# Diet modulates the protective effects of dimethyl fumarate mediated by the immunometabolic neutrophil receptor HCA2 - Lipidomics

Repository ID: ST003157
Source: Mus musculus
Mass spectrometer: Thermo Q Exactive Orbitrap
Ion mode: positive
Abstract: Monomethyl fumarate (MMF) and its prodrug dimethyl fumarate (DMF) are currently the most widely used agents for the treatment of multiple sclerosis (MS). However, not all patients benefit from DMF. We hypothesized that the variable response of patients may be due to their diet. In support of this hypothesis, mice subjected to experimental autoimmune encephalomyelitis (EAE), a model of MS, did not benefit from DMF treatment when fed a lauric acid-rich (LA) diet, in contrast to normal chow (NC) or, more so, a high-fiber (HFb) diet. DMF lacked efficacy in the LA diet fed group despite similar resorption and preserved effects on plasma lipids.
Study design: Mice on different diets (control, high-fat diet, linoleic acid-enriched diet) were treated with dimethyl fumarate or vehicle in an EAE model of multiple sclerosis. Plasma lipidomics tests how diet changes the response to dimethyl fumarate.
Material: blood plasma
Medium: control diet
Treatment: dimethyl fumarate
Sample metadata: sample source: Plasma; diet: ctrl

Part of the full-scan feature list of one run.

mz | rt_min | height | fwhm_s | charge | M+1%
892.5221 | 7.08 | 5.5e5 | 14 | 1 | 78
808.5638 | 7.08 | 4.8e5 | 16 | - | -
962.5057 | 7.08 | 4.2e5 | 19 | 1 | 47
748.5474 | 7.08 | 3.6e5 | 18 | - | -
1606.0776 | 7.08 | 3.3e5 | 14 | 1 | 92
1012.5241 | 7.08 | 3.2e5 | 12 | 1 | 53
1680.0943 | 7.08 | 3.1e5 | 10 | - | -
935.6446 | 7.08 | 2.9e5 | 16 | 2 | 106
973.6453 | 7.08 | 2.2e5 | 20 | - | -
791.5273 | 7.13 | 2.6e6 | 16 | 1 | 34
874.5555 | 7.13 | 1.8e6 | 14 | 1 | 56
798.5629 | 7.13 | 1.4e6 | 18 | 1 | 46
664.4667 | 7.13 | 1.1e6 | 12 | 1 | 39
766.5361 | 7.13 | 1.0e6 | 14 | 1 | 51
739.5121 | 7.13 | 8.6e5 | 16 | 1 | 59
859.5139 | 7.13 | 7.1e5 | 13 | 1 | 45
1527.0855 | 7.13 | 7.0e5 | 8 | 1 | 94
776.5730 | 7.13 | 6.6e5 | 33 | 1 | 42
683.5465 | 7.13 | 5.9e5 | 10 | 1 | 39
927.5019 | 7.13 | 5.6e5 | 18 | 1 | 52
747.8495 | 7.13 | 5.0e5 | 21 | 3 | 107
1505.0956 | 7.13 | 5.0e5 | 12 | - | -
1424.0896 | 7.13 | 4.9e5 | 8 | 1 | 124
808.5140 | 7.13 | 4.1e5 | 20 | 1 | 44
762.5277 | 7.13 | 4.0e5 | 20 | 3 | 174
995.4875 | 7.13 | 3.8e5 | 24 | - | -
1068.5418 | 7.13 | 3.8e5 | 12 | - | -
820.5456 | 7.13 | 3.3e5 | 18 | - | -
1631.0832 | 7.13 | 2.5e5 | 14 | - | -
788.5173 | 7.13 | 2.2e5 | 16 | - | -
1063.4761 | 7.13 | 2.1e5 | 27 | - | -
908.5368 | 7.13 | 1.9e5 | 14 | - | -
704.5210 | 7.17 | 3.7e6 | 16 | 1 | 39
429.3717 | 7.17 | 1.1e6 | 13 | 1 | 31
726.5032 | 7.17 | 9.0e5 | 15 | 1 | 39
445.3663 | 7.17 | 7.8e5 | 10 | - | -
902.5648 | 7.17 | 3.7e5 | 10 | 1 | 60
804.4904 | 7.17 | 3.5e5 | 12 | - | -
863.5521 | 7.17 | 2.3e5 | 12 | - | -
1090.5252 | 7.17 | 2.2e5 | 9 | 1 | 108
1098.4847 | 7.17 | 2.1e5 | 9 | - | -
804.6543 | 7.17 | 2.1e5 | 17 | - | -
720.5722 | 7.17 | 2.0e5 | 9 | - | -
880.5833 | 7.21 | 2.0e6 | 13 | 1 | 46
1169.7136 | 7.21 | 8.6e5 | 10 | 1 | 50
634.4794 | 7.21 | 8.6e5 | 14 | 1 | 36
1430.8343 | 7.21 | 6.8e5 | 10 | 1 | 72
366.3720 | 7.21 | 6.3e5 | 9 | 1 | 29
1452.8165 | 7.21 | 5.6e5 | 8 | - | -
733.1739 | 7.21 | 4.2e5 | 27 | 3 | 124
647.5023 | 7.21 | 3.2e5 | 13 | - | -
1090.7441 | 7.21 | 2.5e5 | 19 | 2 | 91
716.5213 | 7.21 | 2.4e5 | 21 | - | -
1030.4968 | 7.21 | 2.3e5 | 25 | - | -
1192.6996 | 7.21 | 2.2e5 | 8 | - | -
388.3537 | 7.21 | 2.1e5 | 8 | - | -
597.4866 | 7.24 | 7.8e5 | 16 | - | -
1105.6954 | 7.24 | 6.3e5 | 11 | 1 | 52
738.5054 | 7.24 | 6.3e5 | 14 | - | -
693.5266 | 7.24 | 5.6e5 | 10 | 1 | 51
1153.7188 | 7.24 | 5.4e5 | 11 | 1 | 76
843.6571 | 7.24 | 2.6e5 | 10 | - | -
1175.7002 | 7.24 | 2.5e5 | 7 | - | -
884.4922 | 7.24 | 2.5e5 | 21 | - | -
913.6278 | 7.24 | 2.3e5 | 21 | 2 | 59
958.6217 | 7.24 | 2.1e5 | 16 | 2 | 75
776.5190 | 7.28 | 4.4e6 | 13 | 1 | 46
844.5057 | 7.28 | 7.5e5 | 18 | 1 | 50
1243.7485 | 7.28 | 3.6e5 | 13 | 1 | 63
1083.7144 | 7.28 | 3.6e5 | 11 | 1 | 74
760.4865 | 7.28 | 2.0e5 | 9 | - | -
829.6785 | 7.30 | 8.0e5 | 16 | 1 | 66
936.6079 | 7.30 | 2.5e5 | 7 | 2 | 73
851.6589 | 7.30 | 2.5e5 | 19 | - | -
796.5836 | 7.30 | 1.9e5 | 13 | 1 | 62
769.5557 | 7.33 | 1.1e6 | 19 | 1 | 26
764.5191 | 7.33 | 8.0e5 | 19 | 1 | 55
621.4867 | 7.33 | 6.3e5 | 10 | 1 | 40
850.5927 | 7.33 | 5.2e5 | 20 | 1 | 48
812.5201 | 7.33 | 4.6e5 | 12 | - | -
1068.7308 | 7.33 | 3.3e5 | 16 | 2 | 135
784.4862 | 7.33 | 2.9e5 | 12 | - | -
340.3564 | 7.33 | 2.2e5 | 7 | - | -
801.6462 | 7.33 | 1.9e5 | 17 | - | -
774.5631 | 7.36 | 5.1e6 | 15 | 1 | 45
762.5047 | 7.36 | 1.5e6 | 12 | 1 | 52
796.5449 | 7.36 | 1.2e6 | 12 | 1 | 46
988.5243 | 7.36 | 8.8e5 | 15 | 1 | 54
718.4986 | 7.36 | 5.6e5 | 21 | 3 | 117
1056.5129 | 7.36 | 5.1e5 | 15 | 1 | 78
830.6339 | 7.36 | 5.1e5 | 15 | - | -
703.8227 | 7.36 | 4.6e5 | 20 | - | -
1124.4976 | 7.36 | 3.9e5 | 15 | 1 | 50
852.6606 | 7.36 | 2.3e5 | 14 | - | -
1607.0860 | 7.36 | 2.2e5 | 16 | - | -
920.5371 | 7.39 | 4.7e6 | 15 | 1 | 55
630.4456 | 7.39 | 3.4e6 | 13 | 1 | 39
868.5232 | 7.39 | 1.7e6 | 13 | 1 | 48
1611.1179 | 7.39 | 1.2e6 | 11 | - | -
1632.0943 | 7.39 | 1.2e6 | 11 | 1 | 97
